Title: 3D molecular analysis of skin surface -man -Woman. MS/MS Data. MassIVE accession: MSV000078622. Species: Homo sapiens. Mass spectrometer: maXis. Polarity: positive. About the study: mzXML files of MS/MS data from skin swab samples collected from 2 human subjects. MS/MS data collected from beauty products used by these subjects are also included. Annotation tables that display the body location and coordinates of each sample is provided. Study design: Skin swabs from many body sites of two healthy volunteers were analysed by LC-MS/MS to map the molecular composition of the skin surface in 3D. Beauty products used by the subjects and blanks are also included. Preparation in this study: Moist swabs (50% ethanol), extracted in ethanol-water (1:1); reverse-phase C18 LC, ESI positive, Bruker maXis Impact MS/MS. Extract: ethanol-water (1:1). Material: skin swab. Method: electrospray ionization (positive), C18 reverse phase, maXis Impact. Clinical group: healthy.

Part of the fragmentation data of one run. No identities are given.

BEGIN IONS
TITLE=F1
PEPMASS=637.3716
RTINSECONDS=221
123.041 460
189.060 434
193.096 495
215.142 391
219.068 443
221.072 495
221.110 556
313.175 391
328.132 400
341.121 530
346.183 400
383.211 460
511.179 608
563.234 408
588.203 452
588.309 539
594.184 469
608.720 547
615.564 469
621.757 591
627.667 582
630.037 460
634.672 643
634.792 599
634.886 504
635.294 521
635.372 408
637.373 999
END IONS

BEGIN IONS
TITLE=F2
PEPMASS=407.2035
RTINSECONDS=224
123.048 256
135.115 175
155.041 171
171.036 179
209.150 184
221.026 171
227.133 196
243.107 230
251.117 230
251.141 239
277.176 196
296.162 209
305.906 171
309.166 222
309.204 235
319.124 171
339.143 192
343.076 218
343.172 209
347.217 179
361.116 218
378.661 222
380.825 218
401.201 256
403.113 205
405.156 179
405.194 295
407.205 999
END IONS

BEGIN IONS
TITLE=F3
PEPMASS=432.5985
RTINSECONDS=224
109.097 523
121.062 511
121.102 511
124.079 523
151.040 511
155.088 666
181.048 559
186.064 618
204.109 500
219.861 488
249.095 999
261.104 547
273.118 654
282.145 618
287.138 535
291.060 511
311.224 607
338.099 583
341.066 547
341.143 523
345.191 511
348.212 642
385.106 631
389.210 511
413.165 535
413.209 737
417.267 631
430.194 535
END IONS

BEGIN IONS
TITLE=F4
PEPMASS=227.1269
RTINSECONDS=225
127.121 282
135.991 358
139.993 608
143.994 391
149.133 434
157.117 510
162.991 576
163.108 879
173.128 380
181.073 489
181.118 423
181.947 206
183.101 423
186.069 348
199.012 434
208.111 760
209.116 999
209.150 109
209.184 489
210.125 456
210.199 87
225.104 630
225.146 391
END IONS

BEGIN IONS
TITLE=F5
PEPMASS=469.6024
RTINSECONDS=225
155.093 353
166.085 389
168.105 360
199.124 338
203.069 389
217.061 448
233.250 338
243.149 434
281.139 345
283.091 301
287.182 382
287.836 323
293.094 397
333.162 338
363.249 411
389.268 367
393.197 375
437.220 309
447.146 493
461.929 360
462.092 404
462.274 323
465.916 419
467.262 999
467.804 382
END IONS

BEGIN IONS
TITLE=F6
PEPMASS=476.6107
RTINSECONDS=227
102.063 476
131.067 444
133.083 721
155.098 428
177.107 436
178.115 452
181.062 404
199.122 380
203.067 428
205.876 484
220.015 404
221.140 690
223.155 396
227.127 531
232.030 404
243.157 491
250.800 476
265.160 999
269.098 420
305.068 365
311.188 365
322.861 516
331.718 523
382.182 357
383.187 373
441.211 357
443.254 452
453.274 373
END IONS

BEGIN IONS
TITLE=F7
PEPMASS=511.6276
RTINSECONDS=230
102.079 265
133.083 393
155.101 234
165.094 252
177.116 239
221.135 999
227.133 256
232.129 261
254.135 265
265.165 703
285.114 256
287.179 371
301.118 234
301.850 252
302.182 248
309.166 234
342.199 243
367.162 283
438.248 248
459.213 243
483.949 292
485.286 521
493.311 331
503.580 323
504.956 274
506.970 243
509.289 504
509.987 230
END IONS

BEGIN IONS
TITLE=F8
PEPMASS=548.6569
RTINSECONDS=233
166.085 704
189.092 732
208.077 718
209.167 704
221.138 760
233.089 816
254.146 718
255.143 704
279.816 830
294.834 816
298.165 718
306.212 999
306.927 718
325.164 746
337.210 774
353.233 732
366.788 816
413.181 732
497.174 704
517.326 830
526.300 732
529.496 732
530.445 788
532.027 704
532.753 760
542.981 830
546.664 999
547.014 774
END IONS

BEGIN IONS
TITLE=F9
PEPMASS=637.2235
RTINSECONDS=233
141.086 392
149.097 519
179.115 460
245.836 411
309.191 431
313.183 666
321.161 382
337.101 529
344.179 382
345.166 401
351.182 382
387.265 460
395.169 382
425.190 392
439.236 441
512.656 421
523.300 411
563.225 421
572.178 480
594.359 392
610.041 401
612.837 411
617.338 392
622.382 529
627.682 421
633.208 480
635.298 627
637.223 999
END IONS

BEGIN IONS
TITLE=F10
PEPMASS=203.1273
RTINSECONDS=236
75.881 264
97.121 337
111.080 300
139.073 643
147.077 239
157.121 527
160.945 165
161.008 300
167.147 239
169.217 31
183.106 417
185.119 999
186.122 239
201.069 245
203.127 779
END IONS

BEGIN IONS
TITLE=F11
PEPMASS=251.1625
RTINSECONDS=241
91.890 472
157.097 999
161.101 381
173.007 817
182.065 672
204.086 563
206.087 890
206.190 835
208.109 236
231.094 690
233.123 908
249.082 799
249.149 781
END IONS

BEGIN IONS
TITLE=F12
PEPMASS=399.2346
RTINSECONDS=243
131.065 219
133.087 272
149.056 230
153.090 213
173.096 242
174.143 296
177.107 219
179.070 225
184.080 254
211.125 455
213.094 290
219.039 449
227.163 213
236.104 296
239.791 248
259.094 213
263.105 278
331.113 225
345.208 225
347.217 219
353.139 236
363.116 319
366.255 266
379.394 296
383.229 242
397.214 479
397.289 260
399.231 999
END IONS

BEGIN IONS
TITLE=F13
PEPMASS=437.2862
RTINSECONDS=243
145.100 285
211.138 357
212.131 293
223.099 314
226.078 293
233.077 285
269.189 314
277.139 328
280.116 278
293.142 307
346.309 307
349.160 435
358.975 328
361.192 300
371.223 314
375.238 378
378.127 335
380.208 300
383.210 335
391.101 328
419.305 350
421.320 293
422.268 385
426.007 335
435.166 307
435.235 414
435.276 699
437.281 999
END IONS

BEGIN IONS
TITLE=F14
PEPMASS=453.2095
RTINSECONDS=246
137.066 99
141.874 90
174.074 132
177.102 117
190.104 121
205.154 112
209.078 103
210.089 114
212.084 117
220.056 112
251.124 101
271.031 117
321.168 132
353.201 145
367.097 97
379.327 97
393.217 90
394.214 154
395.094 90
409.883 128
413.242 99
417.696 92
433.254 95
435.253 97
439.128 95
451.198 90
451.264 418
453.212 999
END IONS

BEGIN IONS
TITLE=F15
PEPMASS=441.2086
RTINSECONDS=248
110.070 90
112.086 81
114.069 82
123.039 86
127.074 112
138.006 68
139.053 92
167.074 101
169.053 82
186.222 70
199.174 92
204.001 70
213.045 123
233.184 79
343.187 68
349.184 95
357.167 71
375.045 99
376.862 86
386.251 97
393.166 75
403.121 79
405.282 68
425.310 70
426.162 86
438.261 82
438.290 71
441.209 999
END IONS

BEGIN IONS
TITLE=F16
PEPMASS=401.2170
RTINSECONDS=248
137.054 282
157.067 215
163.113 167
171.109 244
175.063 172
182.097 234
184.193 196
191.065 177
195.100 220
209.046 167
210.080 163
228.951 201
229.093 282
229.126 163
245.087 239
245.118 177
274.053 163
291.165 167
293.172 215
296.138 239
298.688 239
339.179 225
363.188 182
381.278 234
383.217 196
384.239 263
386.133 253
401.215 999
END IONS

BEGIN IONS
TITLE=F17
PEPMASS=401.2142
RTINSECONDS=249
97.094 170
131.852 144
143.090 166
157.062 137
157.088 170
171.106 177
189.092 184
201.044 188
203.140 184
206.075 170
219.212 141
227.131 162
231.031 130
239.126 137
249.088 180
261.142 198
309.194 148
335.141 155
351.211 148
356.141 180
369.159 144
384.219 133
385.203 141
385.254 155
385.715 170
393.134 170
399.101 144
401.218 999
END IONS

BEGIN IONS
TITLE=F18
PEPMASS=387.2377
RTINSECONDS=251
78.988 306
110.041 368
112.029 293
113.973 256
182.060 356
183.136 237
189.057 244
189.117 293
198.019 269
213.138 293
229.011 275
269.182 281
277.225 356
279.111 293
288.772 269
293.206 244
323.093 231
326.001 269
340.129 256
353.210 262
354.269 275
358.130 269
369.133 256
369.225 250
369.270 293
385.194 524
385.230 343
387.237 999
END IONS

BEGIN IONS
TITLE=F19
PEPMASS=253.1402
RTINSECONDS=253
107.086 375
130.999 75
157.010 458
159.077 391
163.075 275
169.128 308
185.156 175
193.087 375
201.089 466
209.118 333
209.199 275
210.124 67
217.166 125
219.209 258
220.221 391
230.115 425
231.094 441
231.128 566
236.101 142
236.135 366
238.133 308
239.151 58
242.111 383
244.110 491
246.123 208
251.138 366
251.162 400
253.140 999
END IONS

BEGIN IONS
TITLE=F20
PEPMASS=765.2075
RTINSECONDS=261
128.864 909
144.073 775
181.054 761
184.074 701
273.112 745
279.117 761
376.750 880
427.149 745
446.086 731
450.270 731
519.174 761
540.198 745
544.703 671
553.223 745
588.203 686
616.141 731
650.766 716
669.579 940
752.667 790
754.213 731
761.461 761
762.449 761
762.598 716
762.730 999
763.682 820
765.207 761
END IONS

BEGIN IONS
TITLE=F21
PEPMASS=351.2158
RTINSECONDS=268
107.044 124
130.000 59
133.009 51
180.147 95
183.106 113
190.178 82
197.076 126
219.832 155
259.104 51
260.156 124
265.094 129
265.239 121
267.315 106
271.168 49
281.253 111
287.205 95
289.131 100
290.079 126
291.240 118
293.165 129
331.308 88
332.149 95
335.360 108
347.317 44
349.130 85
349.205 420
349.237 108
351.216 999
END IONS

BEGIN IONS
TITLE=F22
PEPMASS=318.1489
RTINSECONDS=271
132.997 237
147.084 350
151.067 194
157.085 368
160.140 269
164.961 293
165.051 287
172.113 300
173.099 281
178.942 306
189.213 244
202.877 200
219.015 225
220.884 312
221.040 244
224.984 306
228.037 206
232.840 206
233.105 269
235.133 250
237.056 262
285.205 219
285.232 350
299.153 275
299.195 387
300.203 281
316.222 312
318.148 999
END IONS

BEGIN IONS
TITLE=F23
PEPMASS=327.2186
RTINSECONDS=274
110.084 431
111.043 368
116.987 312
123.037 464
144.099 360
155.103 312
169.048 344
191.074 368
243.013 464
263.198 376
275.204 320
279.177 320
281.998 431
283.098 328
285.286 352
286.282 464
290.188 360
293.207 392
296.144 376
301.131 376
307.199 464
311.223 999
313.196 320
318.200 440
325.146 328
325.233 400
325.272 440
327.217 376
END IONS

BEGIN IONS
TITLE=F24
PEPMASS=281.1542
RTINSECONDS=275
131.003 393
144.171 299
153.062 299
185.150 378
194.073 425
197.059 346
198.240 409
199.076 330
200.074 315
211.077 370
212.073 275
215.089 338
221.076 299
224.164 496
226.086 330
237.157 315
239.111 409
248.235 283
255.089 252
265.181 268
265.226 322
266.247 999
269.042 307
279.125 425
279.164 362
279.237 393
279.260 378
281.156 928
END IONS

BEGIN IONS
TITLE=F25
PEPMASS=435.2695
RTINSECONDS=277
156.977 141
171.114 144
173.049 131
221.138 160
239.139 144
273.832 147
278.070 125
286.133 138
335.174 147
343.205 131
350.179 141
355.236 160
356.325 166
363.210 135
369.189 122
373.189 141
386.810 128
399.234 163
403.173 141
405.983 176
409.161 128
415.230 144
416.237 138
429.802 138
433.216 378
433.257 250
433.299 141
435.271 999
END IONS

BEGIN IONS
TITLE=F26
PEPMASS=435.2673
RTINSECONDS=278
135.110 506
137.095 520
157.005 520
181.073 652
209.081 693
227.154 560
229.102 600
263.127 639
283.185 466
293.210 799
293.278 440
307.188 533
328.716 466
338.912 586
343.179 453
349.219 533
352.712 586
353.186 706
360.088 533
369.239 466
397.233 666
399.242 479
402.813 520
417.253 466
418.188 479
433.199 999
433.211 479
433.256 986
END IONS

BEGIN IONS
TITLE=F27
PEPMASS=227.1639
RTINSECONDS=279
109.099 593
111.083 728
113.025 914
121.102 948
127.108 914
128.986 593
131.087 847
133.016 728
135.079 660
147.111 610
151.003 660
151.109 863
163.984 203
173.138 694
174.082 847
177.050 863
179.120 660
184.066 863
186.958 796
194.101 965
196.077 948
200.080 965
203.972 779
209.055 762
209.193 999
213.263 491
219.130 643
225.062 745
END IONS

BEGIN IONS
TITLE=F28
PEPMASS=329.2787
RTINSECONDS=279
80.080 280
121.069 280
133.091 240
139.006 342
201.148 178
205.162 171
217.081 294
218.006 274
233.156 226
240.231 944
241.227 301
243.746 171
257.188 267
265.058 164
266.239 287
271.185 308
282.111 390
289.134 417
290.181 308
292.198 178
293.176 233
309.197 205
313.168 171
314.264 294
324.185 150
327.152 233
327.231 301
329.281 999
END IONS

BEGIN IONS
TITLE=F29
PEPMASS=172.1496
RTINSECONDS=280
97.988 100
112.960 167
114.088 82
122.021 116
128.104 118
129.106 121
130.007 198
130.044 170
130.994 118
140.106 236
142.122 244
155.073 110
156.143 108
161.129 100
162.075 33
162.129 95
168.133 139
172.152 999
END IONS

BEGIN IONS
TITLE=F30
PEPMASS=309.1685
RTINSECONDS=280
93.071 352
116.052 579
124.110 500
155.103 624
155.138 454
162.131 454
173.093 409
193.131 624
194.120 431
208.994 681
210.066 431
227.175 659
246.995 420
267.976 454
270.075 352
270.124 715
271.260 579
272.202 431
272.865 511
287.711 375
289.141 397
289.182 397
293.210 999
297.139 522
300.151 454
307.180 579
307.279 443
309.165 511
END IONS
